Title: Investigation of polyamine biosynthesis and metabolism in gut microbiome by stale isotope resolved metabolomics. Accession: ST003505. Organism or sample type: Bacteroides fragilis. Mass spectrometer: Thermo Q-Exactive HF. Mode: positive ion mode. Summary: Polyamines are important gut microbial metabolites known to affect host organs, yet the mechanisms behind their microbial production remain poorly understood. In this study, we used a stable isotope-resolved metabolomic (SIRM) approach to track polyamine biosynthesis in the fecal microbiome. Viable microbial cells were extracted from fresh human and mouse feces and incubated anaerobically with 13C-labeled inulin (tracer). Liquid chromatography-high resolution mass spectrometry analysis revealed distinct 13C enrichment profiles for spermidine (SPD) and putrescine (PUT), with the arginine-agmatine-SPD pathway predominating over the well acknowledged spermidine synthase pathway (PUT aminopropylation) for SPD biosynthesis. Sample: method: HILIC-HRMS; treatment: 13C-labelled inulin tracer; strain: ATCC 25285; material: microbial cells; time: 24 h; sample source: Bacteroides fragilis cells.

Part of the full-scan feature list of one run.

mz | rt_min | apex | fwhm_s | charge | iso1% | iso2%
235.130 | 0.55 | 2.5e5 | 14 | - | - | -
160.108 | 0.55 | 2.4e5 | 7 | - | - | -
246.135 | 0.55 | 2.4e5 | 10 | - | - | -
169.097 | 0.55 | 2.4e5 | 3 | - | - | -
278.161 | 0.55 | 2.3e5 | 8 | - | - | -
116.071 | 0.55 | 2.3e5 | 5 | - | - | -
144.077 | 0.55 | 2.3e5 | 13 | - | - | -
274.167 | 0.55 | 2.2e5 | 4 | - | - | -
196.108 | 0.55 | 2.2e5 | 15 | - | - | -
209.103 | 0.55 | 2.2e5 | 15 | - | - | -
170.093 | 0.56 | 4.6e5 | 8 | - | - | -
219.135 | 0.56 | 3.8e5 | 3 | - | - | -
223.119 | 0.56 | 2.5e5 | 12 | - | - | -
206.129 | 0.56 | 2.2e5 | 4 | - | - | -
118.087 | 0.60 | 2.6e6 | 13 | - | - | -
128.954 | 0.61 | 9.3e5 | 6 | - | - | -
168.946 | 0.61 | 2.8e5 | 5 | - | - | -
89.108 | 0.62 | 2.9e5 | 4 | - | - | -
296.046 | 0.69 | 2.6e5 | 24 | - | - | -
101.080 | 0.70 | 1.1e6 | 3 | - | - | -
411.431 | 0.70 | 5.2e5 | 57 | - | - | -
100.079 | 0.70 | 3.5e5 | 5 | - | - | -
130.159 | 0.75 | 2.7e6 | 15 | - | - | -
436.342 | 0.75 | 4.3e5 | 70 | - | - | -
208.191 | 0.75 | 2.6e5 | 55 | - | - | -
103.132 | 0.80 | 8.1e5 | 10 | - | - | -
115.123 | 0.80 | 6.2e5 | 26 | - | - | -
103.132 | 0.82 | 8.5e5 | 2 | - | - | -
104.071 | 0.82 | 5.0e5 | 11 | - | - | -
284.197 | 0.83 | 7.5e5 | 78 | - | - | -
132.102 | 0.83 | 5.0e5 | 46 | - | - | -
104.071 | 0.85 | 5.1e5 | 2 | - | - | -
118.087 | 0.87 | 2.0e6 | 5 | - | - | -
385.406 | 0.87 | 7.2e5 | 61 | - | - | -
59.061 | 0.89 | 8.3e5 | 3 | - | - | -
101.080 | 0.94 | 1.0e6 | 5 | - | - | -
59.061 | 0.95 | 9.2e5 | 6 | - | - | -
128.082 | 0.97 | 3.4e5 | 30 | - | - | -
101.080 | 0.97 | 9.2e5 | 1 | - | - | -
103.131 | 0.99 | 9.3e5 | 2 | - | - | -
381.384 | 1.01 | 1.0e6 | 60 | - | - | -
101.079 | 1.01 | 8.4e5 | 3 | - | - | -
379.368 | 1.01 | 3.0e5 | 60 | - | - | -
118.087 | 1.01 | 2.2e6 | 5 | - | - | -
100.079 | 1.02 | 2.7e5 | 2 | - | - | -
101.080 | 1.04 | 8.2e5 | 4 | - | - | -
59.061 | 1.04 | 9.2e5 | 3 | - | - | -
104.071 | 1.06 | 7.5e5 | 18 | - | - | -
103.132 | 1.07 | 7.8e5 | 2 | - | - | -
118.087 | 1.09 | 2.2e6 | 3 | - | - | -
59.061 | 1.11 | 8.9e5 | 2 | - | - | -
382.389 | 1.11 | 2.8e5 | 56 | - | - | -
448.291 | 1.11 | 2.5e5 | 83 | - | - | -
118.087 | 1.11 | 2.3e6 | 5 | - | - | -
103.132 | 1.12 | 9.7e5 | 4 | - | - | -
101.080 | 1.12 | 8.8e5 | 6 | - | - | -
118.087 | 1.18 | 2.3e6 | 4 | - | - | -
59.061 | 1.19 | 1.0e6 | 8 | - | - | -
74.097 | 1.21 | 8.9e5 | 17 | - | - | -
118.087 | 1.25 | 2.2e6 | 1 | - | - | -
101.080 | 1.25 | 8.5e5 | 1 | - | - | -
224.128 | 1.25 | 2.7e5 | 73 | - | - | -
396.395 | 1.26 | 4.3e5 | 54 | - | - | -
103.132 | 1.27 | 9.8e5 | 6 | - | - | -
59.061 | 1.27 | 9.3e5 | 2 | - | - | -
101.080 | 1.27 | 8.3e5 | 4 | 1 | 6 | -
194.085 | 1.29 | 6.3e5 | 64 | - | - | -
104.071 | 1.31 | 8.0e5 | 6 | - | - | -
59.061 | 1.32 | 1.1e6 | 3 | 1 | 2 | -
101.080 | 1.35 | 8.2e5 | 6 | - | - | -
103.132 | 1.37 | 9.6e5 | 8 | - | - | -
59.061 | 1.38 | 9.9e5 | 3 | - | - | -
104.071 | 1.38 | 8.1e5 | 1 | - | - | -
336.326 | 1.39 | 8.8e5 | 64 | - | - | -
59.061 | 1.40 | 1.0e6 | 5 | - | - | -
334.310 | 1.42 | 2.2e5 | 49 | - | - | -
89.060 | 1.46 | 2.3e5 | 43 | - | - | -
101.080 | 1.47 | 8.1e5 | 3 | 1 | 5 | -
337.329 | 1.47 | 2.1e5 | 57 | - | - | -
114.092 | 1.48 | 1.5e6 | 1 | - | - | -
104.071 | 1.48 | 8.4e5 | 2 | - | - | -
340.348 | 1.48 | 6.6e5 | 55 | - | - | -
107.071 | 1.48 | 4.9e5 | 73 | - | - | -
356.372 | 1.48 | 3.7e5 | 52 | 1 | 14 | -
100.078 | 1.48 | 2.5e5 | 1 | - | - | -
171.149 | 1.49 | 5.7e5 | 95 | - | - | -
59.061 | 1.49 | 1.0e6 | 4 | - | - | -
118.087 | 1.49 | 2.5e6 | 4 | - | - | -
164.136 | 1.49 | 4.1e5 | 81 | - | - | -
180.160 | 1.50 | 7.5e5 | 82 | - | - | -
212.095 | 1.50 | 2.0e6 | 80 | - | - | -
355.368 | 1.51 | 1.4e6 | 66 | - | - | -
310.310 | 1.51 | 5.9e5 | 70 | - | - | -
104.071 | 1.52 | 9.0e5 | 15 | - | - | -
114.092 | 1.52 | 1.5e6 | 28 | - | - | -
101.080 | 1.52 | 7.7e5 | 38 | - | - | -
366.373 | 1.52 | 4.0e5 | 52 | - | - | -
213.099 | 1.52 | 2.1e5 | 43 | - | - | -
239.139 | 1.53 | 4.0e5 | 73 | - | - | -
113.108 | 1.55 | 7.9e5 | 15 | - | - | -
59.061 | 1.56 | 9.6e5 | 14 | - | - | -
387.222 | 1.61 | 3.3e5 | 9 | 2 | 28 | -
421.232 | 1.62 | 5.1e5 | 10 | 3 | 71 | -
477.614 | 1.62 | 2.9e5 | 14 | - | - | -
457.765 | 1.62 | 2.8e5 | 9 | 2 | 61 | -
308.528 | 1.62 | 2.3e5 | 11 | - | - | -
370.635 | 1.63 | 2.4e5 | 13 | - | - | -
412.306 | 1.63 | 2.2e5 | 14 | 2 | 52 | -
515.959 | 1.64 | 2.5e5 | 14 | - | - | -
304.873 | 1.64 | 2.1e5 | 3 | - | - | -
404.063 | 1.65 | 3.2e5 | 17 | - | - | -
328.202 | 1.66 | 8.7e5 | 13 | - | - | -
320.951 | 1.67 | 1.5e6 | 14 | - | - | -
292.694 | 1.67 | 7.5e5 | 10 | - | - | -
347.227 | 1.67 | 6.6e5 | 14 | - | - | -
386.970 | 1.67 | 3.0e5 | 14 | - | - | -
350.207 | 1.67 | 2.8e5 | 20 | - | - | -
475.948 | 1.67 | 2.7e5 | 11 | - | - | -
336.887 | 1.67 | 2.6e5 | 13 | - | - | -
319.399 | 1.67 | 2.5e5 | 13 | - | - | -
322.403 | 1.67 | 2.4e5 | 8 | - | - | -
422.592 | 1.67 | 2.2e5 | 4 | - | - | -
427.599 | 1.68 | 2.4e6 | 13 | 3 | 41 | -
362.987 | 1.68 | 2.3e6 | 14 | 2 | 45 | -
290.591 | 1.68 | 8.8e5 | 12 | - | - | -
433.781 | 1.68 | 7.4e5 | 10 | - | - | -
425.775 | 1.68 | 7.3e5 | 15 | - | - | -
437.602 | 1.68 | 7.0e5 | 12 | - | - | -
432.739 | 1.68 | 6.4e5 | 14 | - | - | -
347.628 | 1.68 | 4.5e5 | 12 | - | - | -
370.434 | 1.68 | 4.4e5 | 10 | - | - | -
398.998 | 1.68 | 4.3e5 | 14 | - | - | -
484.316 | 1.68 | 4.1e5 | 12 | - | - | -
347.547 | 1.68 | 3.9e5 | 10 | - | - | -
402.752 | 1.68 | 3.8e5 | 9 | 2 | 40 | -
374.244 | 1.68 | 3.6e5 | 17 | - | - | -
427.756 | 1.68 | 3.6e5 | 7 | - | - | -
331.957 | 1.68 | 3.3e5 | 13 | - | - | -
324.621 | 1.68 | 2.8e5 | 7 | - | - | -
358.463 | 1.68 | 2.4e5 | 10 | - | - | -
319.600 | 1.68 | 2.3e5 | 14 | - | - | -
516.293 | 1.68 | 2.3e5 | 11 | - | - | -
322.203 | 1.68 | 2.3e5 | 6 | - | - | -
363.238 | 1.69 | 2.2e6 | 12 | - | - | -
320.700 | 1.69 | 2.0e6 | 16 | - | - | -
333.206 | 1.69 | 1.7e6 | 12 | - | - | -
709.515 | 1.69 | 1.4e6 | 12 | - | - | -
483.647 | 1.69 | 8.8e5 | 13 | 3 | 83 | -
521.657 | 1.69 | 8.2e5 | 14 | 3 | 87 | -
370.233 | 1.69 | 7.9e5 | 13 | - | - | -
380.886 | 1.69 | 7.5e5 | 12 | 3 | 70 | -
663.454 | 1.69 | 6.8e5 | 16 | 1 | 49 | -
434.032 | 1.69 | 6.4e5 | 13 | 2 | 29 | -
356.711 | 1.69 | 6.0e5 | 12 | - | - | -
334.730 | 1.69 | 5.9e5 | 9 | - | - | -
383.221 | 1.69 | 5.0e5 | 10 | 3 | 59 | -
373.993 | 1.69 | 4.9e5 | 13 | - | - | -
331.706 | 1.69 | 4.4e5 | 7 | - | - | -
356.961 | 1.69 | 4.4e5 | 13 | - | - | -
427.505 | 1.69 | 4.2e5 | 16 | - | - | -
560.471 | 1.69 | 4.2e5 | 11 | - | - | -
462.791 | 1.69 | 4.1e5 | 14 | - | - | -
362.298 | 1.69 | 3.8e5 | 9 | - | - | -
429.738 | 1.69 | 3.6e5 | 15 | - | - | -
586.541 | 1.69 | 3.3e5 | 13 | - | - | -
291.193 | 1.69 | 3.0e5 | 12 | - | - | -
514.311 | 1.69 | 2.9e5 | 13 | - | - | -
328.704 | 1.69 | 2.9e5 | 18 | - | - | -
355.892 | 1.69 | 2.9e5 | 17 | - | - | -
324.420 | 1.69 | 2.6e5 | 8 | - | - | -
687.202 | 1.69 | 2.5e5 | 13 | 1 | 49 | -
445.970 | 1.69 | 2.5e5 | 12 | - | - | -
675.676 | 1.69 | 2.4e5 | 48 | - | - | -
299.946 | 1.69 | 2.4e5 | 9 | - | - | -
357.551 | 1.69 | 2.3e5 | 12 | - | - | -
640.895 | 1.69 | 2.3e5 | 15 | - | - | -
764.574 | 1.69 | 2.1e5 | 17 | - | - | -
391.745 | 1.70 | 2.3e6 | 11 | - | - | -
680.480 | 1.70 | 2.1e6 | 13 | 1 | 44 | 12
684.203 | 1.70 | 1.0e6 | 16 | 1 | 66 | 47
290.792 | 1.70 | 7.7e5 | 13 | - | - | -
334.479 | 1.70 | 6.0e5 | 12 | 2 | 54 | -
462.540 | 1.70 | 5.8e5 | 19 | - | - | -
489.755 | 1.70 | 5.7e5 | 14 | 2 | 46 | -
532.440 | 1.70 | 5.4e5 | 11 | 1 | 33 | -
475.613 | 1.70 | 4.9e5 | 13 | - | - | -
464.144 | 1.70 | 4.2e5 | 15 | - | - | -
267.785 | 1.70 | 3.0e5 | 16 | - | - | -
458.016 | 1.70 | 2.8e5 | 14 | - | - | -
299.695 | 1.70 | 2.7e5 | 8 | - | - | -
463.801 | 1.70 | 2.3e5 | 14 | - | - | -
391.495 | 1.71 | 2.6e6 | 13 | 2 | 45 | -
399.246 | 1.71 | 4.5e5 | 9 | - | - | -
434.283 | 1.71 | 4.0e5 | 13 | 2 | 45 | -
303.199 | 1.71 | 4.0e5 | 12 | 2 | 38 | -
515.625 | 1.71 | 3.7e5 | 10 | - | - | -
352.231 | 1.71 | 3.5e5 | 10 | - | - | -
290.992 | 1.71 | 3.0e5 | 14 | - | - | -
399.042 | 1.71 | 2.7e5 | 7 | - | - | -
299.396 | 1.71 | 2.6e5 | 5 | - | - | -
